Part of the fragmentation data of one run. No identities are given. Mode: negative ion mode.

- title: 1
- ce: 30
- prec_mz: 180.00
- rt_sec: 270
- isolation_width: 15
        mass    Rel. Int.
-------------------------
      118.96           60
      146.96          100
      147.96            3
      150.95            3
      154.95            3
      174.96            7
END

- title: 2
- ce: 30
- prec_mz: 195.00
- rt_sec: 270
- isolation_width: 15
        mass    Rel. Int.
-------------------------
       59.01           16
       61.99           80
       87.01           13
       90.97           10
      100.99           12
      102.99           15
      118.96           15
      130.98           10
      132.98           17
      135.01           20
      147.03           18
      150.94           47
      153.02           16
      154.95           23
      155.11           12
      160.98           54
      168.95           73
      168.96          100
      169.96           19
      170.94           10
      176.95           11
      178.93           40
      180.96           35
      182.96           21
      182.98           23
      188.97           31
      195.03           10
      195.14           12
END

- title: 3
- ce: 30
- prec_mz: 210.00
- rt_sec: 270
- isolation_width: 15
        mass    Rel. Int.
-------------------------
       74.99            2
      102.99            5
      118.96            4
      130.98            4
      134.96            9
      136.98            3
      144.01           12
      152.97           15
      153.97            3
      154.97            3
      160.98            7
      162.95           12
      163.95            3
      164.95            3
      174.99            6
      176.96            4
      180.96          100
      181.97           19
      182.96           18
      188.97            9
      196.94            3
      197.99            7
      204.03            9
      204.95            2
      207.01            4
      208.10            2
      208.96            6
END

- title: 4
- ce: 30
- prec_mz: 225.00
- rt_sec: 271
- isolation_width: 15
        mass    Rel. Int.
-------------------------
       74.99            6
       89.01            7
      102.99           19
      117.00            6
      118.96            8
      130.98           17
      132.98            7
      148.98            5
      158.98            5
      160.98            9
      166.99           13
      168.95            6
      174.99           12
      176.96           14
      178.93           32
      180.96           26
      188.97           34
      189.97           10
      190.97            9
      194.98           31
      195.98            7
      196.94          100
      196.98            5
      197.94            6
      198.94            6
      202.99           13
      204.95            9
      224.94           13
END

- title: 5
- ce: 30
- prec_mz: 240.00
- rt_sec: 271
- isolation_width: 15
        mass    Rel. Int.
-------------------------
       74.99            6
       89.01            9
      102.99           38
      104.98            5
      117.00            9
      118.96            4
      130.98           43
      131.98            5
      132.98            8
      146.96           11
      158.98           10
      160.98            7
      174.96            6
      176.96            9
      178.93            5
      188.97           18
      189.97            5
      190.97           17
      196.11          100
      196.94           18
      197.12           16
      202.99            4
      204.95           17
      210.96           10
      216.97           38
      217.97           10
      218.97           23
      240.10           29
END

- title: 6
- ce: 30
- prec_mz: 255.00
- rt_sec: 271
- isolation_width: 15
        mass    Rel. Int.
-------------------------
       74.99            8
       89.01           13
      102.99           73
      103.99            9
      104.98           12
      117.00           45
      118.00            7
      118.96           14
      119.00            7
      120.95           12
      122.95            7
      130.98          100
      131.98           13
      132.98           25
      146.96           35
      158.98           19
      160.98           12
      174.95           21
      174.99           10
      188.97           16
      202.99           13
      204.95           18
      214.99           13
      220.93           11
      230.98           14
      232.95           26
      232.98           11
      255.23            8
END

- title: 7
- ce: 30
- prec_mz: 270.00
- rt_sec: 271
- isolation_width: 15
        mass    Rel. Int.
-------------------------
       61.99           10
       96.96            9
      102.99           33
      104.98           11
      114.99            6
      117.00           13
      118.96           33
      121.03           28
      127.11           37
      130.98           92
      131.98           14
      132.98           49
      134.04           47
      146.96          100
      147.01            8
      147.97            5
      158.98           47
      159.98            6
      160.98           18
      174.95           45
      192.93            9
      206.95            5
      220.93           23
      222.96            6
      234.94            6
      246.96            5
      248.92           21
      269.21            6
END

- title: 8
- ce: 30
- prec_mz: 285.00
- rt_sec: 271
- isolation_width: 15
        mass    Rel. Int.
-------------------------
       61.99            4
      102.99           11
      104.99            2
      114.99            5
      118.96           15
      130.98           43
      131.98            5
      132.98           20
      146.96          100
      147.96            2
      158.98           22
      159.98            4
      160.98           12
      174.95           75
      220.93            7
      248.92            5
      276.92            5
      279.12            2
      283.26            2
END

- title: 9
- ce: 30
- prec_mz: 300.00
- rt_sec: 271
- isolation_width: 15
        mass    Rel. Int.
-------------------------
      118.96           16
      136.93            2
      146.96          100
      174.96           76
      175.96            3
      180.96            2
      220.93            4
      297.15            3
END

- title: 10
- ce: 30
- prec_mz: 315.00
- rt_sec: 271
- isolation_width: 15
        mass    Rel. Int.
-------------------------
       61.99           20
       91.02           10
       96.96           12
      102.99            9
      118.97           17
      146.96           53
      150.95           17
      174.95           27
      178.95           13
      180.97           12
      183.01           78
      191.95           10
      220.93           20
      222.93           11
      234.95            9
      236.91           27
      246.96            9
      250.92            9
      262.94            9
      264.90           16
      274.96            9
      276.96            9
      278.92           16
      282.93            9
      294.95           12
      306.92           11
      311.17          100
      312.17           27
END

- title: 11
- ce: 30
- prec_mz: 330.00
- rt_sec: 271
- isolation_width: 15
        mass    Rel. Int.
-------------------------
      102.99            9
      118.96            9
      130.98            7
      132.98            8
      146.96           19
      176.96            7
      183.01           60
      188.97            6
      190.97            7
      220.93            9
      232.95            7
      234.95           10
      236.91            9
      250.92            9
      262.94           30
      263.94           10
      264.94           14
      266.90            6
      278.92           22
      280.92            8
      290.94           27
      292.94            7
      294.90            8
      306.91           13
      318.93           20
      325.18          100
      326.19           31
      327.31            8
END

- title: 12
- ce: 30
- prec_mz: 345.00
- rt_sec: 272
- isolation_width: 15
        mass    Rel. Int.
-------------------------
       57.03           13
      102.99           17
      130.98           13
      132.98           13
      146.96           46
      174.96           20
      180.96           45
      183.01           83
      220.93           43
      222.93           13
      238.94           20
      250.92           33
      262.94           22
      266.93           42
      278.92           54
      280.92           17
      282.93           25
      290.94           26
      299.20           44
      306.91           50
      310.92           42
      312.92           13
      315.23           15
      318.93           19
      334.91           35
      339.20          100
      340.20           20
      343.23           22
END

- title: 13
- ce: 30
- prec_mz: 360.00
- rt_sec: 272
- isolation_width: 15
        mass    Rel. Int.
-------------------------
      102.99           24
      118.97           24
      130.98           51
      132.98           27
      146.96           91
      174.95           46
      188.97           20
      190.97           18
      204.95           43
      206.95           25
      216.97           21
      220.93           33
      236.91           23
      250.92           28
      264.90           28
      278.92           83
      290.94           38
      294.90           21
      306.91          100
      307.92           18
      308.92           20
      310.92           17
      318.93           33
      322.89           26
      326.90           23
      334.91           94
      335.91           18
      336.91           19
END

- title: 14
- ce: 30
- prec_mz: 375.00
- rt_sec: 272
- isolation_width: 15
        mass    Rel. Int.
-------------------------
      102.99           37
      118.96           19
      130.98           67
      132.98           17
      146.96           83
      158.98           14
      174.95           54
      188.97           20
      196.11           17
      204.95           27
      210.07          100
      211.08           16
      216.97           39
      218.97           30
      220.93           13
      232.95           34
      244.96           21
      250.92           16
      260.94           22
      278.92           41
      294.90           25
      306.91           36
      308.91           17
      322.89           15
      334.91           35
      350.89           19
      362.90           31
      373.18           33
END

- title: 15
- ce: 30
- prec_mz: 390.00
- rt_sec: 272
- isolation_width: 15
        mass    Rel. Int.
-------------------------
      102.99           36
      118.96           24
      130.98           56
      131.98            9
      132.98           23
      146.96          100
      158.98           12
      160.98           14
      174.96           83
      204.95           30
      206.95            9
      215.11           10
      220.93           20
      232.95           61
      233.95            8
      234.94           11
      243.11            8
      248.92           18
      260.94           35
      262.94           10
      266.90           12
      276.92           11
      278.92           11
      294.90           19
      306.92            9
      322.89           12
      350.89           19
      378.88           13
END

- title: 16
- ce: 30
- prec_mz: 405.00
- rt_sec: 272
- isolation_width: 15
        mass    Rel. Int.
-------------------------
      102.99           11
      117.00            3
      118.97           16
      130.98           33
      131.98            4
      132.98           11
      146.96          100
      158.98           18
      160.98           11
      174.96           74
      192.93            4
      220.93           12
      229.08            4
      231.09            3
      232.95            3
      248.92           21
      259.09           10
      266.90            4
      274.96            5
      275.96            3
      276.92           27
      278.92            4
      288.94            6
      290.94            3
      310.87            3
      334.91            4
      350.90            5
      378.90            3
END

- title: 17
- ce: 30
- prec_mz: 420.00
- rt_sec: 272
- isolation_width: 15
        mass    Rel. Int.
-------------------------
      102.99            3
      118.96           12
      130.98           15
      132.98           10
      146.96          100
      147.96            2
      158.98           13
      160.98           10
      164.93            3
      174.95           97
      175.96            3
      220.93            5
      248.92            5
      260.94            2
      276.92           10
      288.94            5
      294.90            3
      304.91           13
      322.89            3
      338.88            2
      356.89            5
      366.88            9
      367.88            3
      368.88            3
      381.11            3
      394.88            5
      395.88            2
      404.09            2
END

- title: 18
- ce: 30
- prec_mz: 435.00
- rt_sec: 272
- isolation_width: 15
        mass    Rel. Int.
-------------------------
       57.03            2
       75.74            2
       87.01            3
      118.97           11
      130.98            3
      146.96          100
      174.95           96
      175.96            4
      180.96            3
      188.53            2
      220.93            5
      236.91            5
      248.92            5
      264.90            6
      294.90            3
      296.90            3
      304.91           22
      310.87            3
      322.89            4
      328.89            3
      336.91            4
      340.90            2
      348.93            3
      350.89            5
      354.86            5
      382.86            7
      410.85            7
      434.87            4
END

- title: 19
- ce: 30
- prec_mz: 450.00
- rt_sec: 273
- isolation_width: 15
        mass    Rel. Int.
-------------------------
       57.03           19
       61.99           12
       97.06           15
      102.99           20
      118.97           35
      130.98           19
      146.96          100
      164.50           12
      174.95           71
      186.97           13
      191.06           12
      264.90           26
      274.96           13
      275.96           14
      278.92           18
      306.91           16
      310.87           20
      319.91           12
      324.89           21
      338.87           16
      352.89           23
      364.90           14
      366.86           18
      380.88           16
      382.87           13
      410.86           15
      424.87           20
      426.85           15
END

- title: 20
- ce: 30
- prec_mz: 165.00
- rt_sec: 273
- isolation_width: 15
        mass    Rel. Int.
-------------------------
       68.99           76
       86.99            6
       90.97            9
      102.99           66
      103.99           12
      104.99           36
      118.96           86
      122.96            2
      130.98           76
      131.98           13
      132.98          100
      133.98            2
      134.96            3
      136.93            7
      136.97            3
      138.93            2
      146.96           41
      152.97            4
      154.95            3
      158.98            2
      160.98            5
END

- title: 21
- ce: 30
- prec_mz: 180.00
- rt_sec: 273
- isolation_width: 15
        mass    Rel. Int.
-------------------------
       90.97            2
      118.96           61
      146.96          100
      147.96            2
      150.95            2
      154.95            3
      174.95            5
END

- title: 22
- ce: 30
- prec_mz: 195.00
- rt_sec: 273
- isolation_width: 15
        mass    Rel. Int.
-------------------------
       59.01           14
       61.99          100
       65.00           13
       91.02           26
      100.99           14
      102.99           20
      118.97           20
      125.02           21
      125.10           14
      132.98           16
      135.01           31
      150.94           63
      152.97           20
      153.02           25
      154.95           32
      160.98           71
      163.95           14
      168.95           95
      168.96          100
      172.93           17
      178.93           68
      180.97           37
      182.96           30
      182.98           17
      188.97           39
      191.11           15
      195.03           15
      195.14           15
END

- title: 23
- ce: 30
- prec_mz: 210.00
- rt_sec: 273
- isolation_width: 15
        mass    Rel. Int.
-------------------------
      102.99            4
      118.96            4
      130.98            3
      134.96            8
      136.96            2
      136.97            2
      144.01           13
      146.96            2
      152.97           16
      153.97            2
      154.97            3
      160.98            6
      162.95           11
      164.95            2
      174.99            3
      176.96            3
      180.96          100
      181.97           19
      182.96           20
      188.97            9
      196.94            4
      197.99            6
      204.03           11
      208.96            6
END

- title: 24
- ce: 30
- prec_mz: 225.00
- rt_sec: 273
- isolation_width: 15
        mass    Rel. Int.
-------------------------
       74.99            8
       89.01            7
      102.99           21
      117.00            6
      118.96            6
      130.98           20
      132.98            7
      148.98            5
      160.98           13
      166.99           13
      168.95            7
      174.99           11
      176.96           17
      178.93           35
      180.96           26
      182.96            5
      188.97           35
      189.97           10
      190.97           10
      194.98           31
      195.98            7
      196.94          100
      196.98            6
      197.94            7
      198.94            6
      202.99           10
      204.95           11
      224.94           13
END

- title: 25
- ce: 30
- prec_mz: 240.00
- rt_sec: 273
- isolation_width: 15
        mass    Rel. Int.
-------------------------
       74.99            5
       89.01            6
      102.99           30
      103.99            3
      104.99            5
      117.00            6
      130.98           36
      131.98            4
      132.98            7
      146.96            9
      158.98           10
      160.98            5
      174.96            4
      176.96            7
      178.93            4
      188.97           16
      189.97            4
      190.97           11
      196.11          100
      196.94           13
      197.12           15
      204.95           13
      210.96            8
      216.97           28
      217.97            8
      218.97           19
      233.15            7
      240.10           28
END

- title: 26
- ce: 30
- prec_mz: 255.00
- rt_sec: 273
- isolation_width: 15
        mass    Rel. Int.
-------------------------
       74.99            7
       89.01           10
      102.99           75
      103.99            9
      104.98           11
      117.00           43
      118.00            7
      118.96           11
      119.00            7
      120.95           14
      122.95            7
      130.98          100
      131.98           13
      132.98           24
      145.00            8
      146.96           35
      158.98           21
      160.98           10
      174.95           21
      174.99            9
      188.97           14
      202.99           12
      204.95           13
      214.99           12
      220.93           11
      230.98           15
      232.95           27
      232.98            7
END

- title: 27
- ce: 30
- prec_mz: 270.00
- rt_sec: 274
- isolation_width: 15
        mass    Rel. Int.
-------------------------
       61.99           14
       96.96            8
      102.99           34
      103.99            6
      104.98           10
      114.99            9
      117.00           16
      118.96           32
      121.03           19
      127.11           22
      130.98          100
      131.98           16
      132.98           40
      134.04           38
      146.96          100
      147.01            7
      147.97            6
      158.98           57
      159.98            9
      160.98           26
      174.95           47
      192.93           11
      204.95            6
      220.93           20
      234.94            8
      246.96            6
      248.92           24
      265.15            5
END

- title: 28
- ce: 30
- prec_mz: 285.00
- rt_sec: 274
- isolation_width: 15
        mass    Rel. Int.
-------------------------
       61.99            4
      102.99           11
      104.99            2
      114.99            2
      118.96           15
      130.98           41
      131.98            7
      132.98           20
      136.93            2
      146.96          100
      158.98           23
      159.98            3
      160.98           12
      164.93            2
      174.96           82
      220.93            7
      248.92            5
      276.92            6
END

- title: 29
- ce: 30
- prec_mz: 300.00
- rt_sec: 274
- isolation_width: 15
        mass    Rel. Int.
-------------------------
       61.99            2
      118.96           15
      146.96          100
      147.96            2
      174.96           61
      220.93            4
END

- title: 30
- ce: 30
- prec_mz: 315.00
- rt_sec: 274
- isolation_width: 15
        mass    Rel. Int.
-------------------------
       61.99           16
       96.96           11
      118.96           13
      146.96           37
      150.95           18
      174.96           22
      178.95           10
      180.96           11
      183.01           56
      184.02            8
      191.95            9
      220.93           14
      236.91           22
      238.94            6
      246.96           11
      262.94            6
      264.90           12
      264.94            6
      266.93            6
      274.96            9
      278.92           14
      282.93            7
      294.95            7
      304.95            6
      306.91           10
      311.17          100
      311.22            6
      312.17           16
END

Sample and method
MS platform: Thermo Q Exactive Orbitrap
Study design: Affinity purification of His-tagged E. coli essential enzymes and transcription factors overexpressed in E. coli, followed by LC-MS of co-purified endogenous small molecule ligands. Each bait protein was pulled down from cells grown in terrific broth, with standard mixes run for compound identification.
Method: negative ion mode, C18 reversed phase
Run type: standard
Material: small molecule standard mixes
Run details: sample source: standards (STD); chromatography: Reversed phase; Thermo Hypersil GOLD aQ C18 (100 x 2.1mm,1.9um)
Dataset: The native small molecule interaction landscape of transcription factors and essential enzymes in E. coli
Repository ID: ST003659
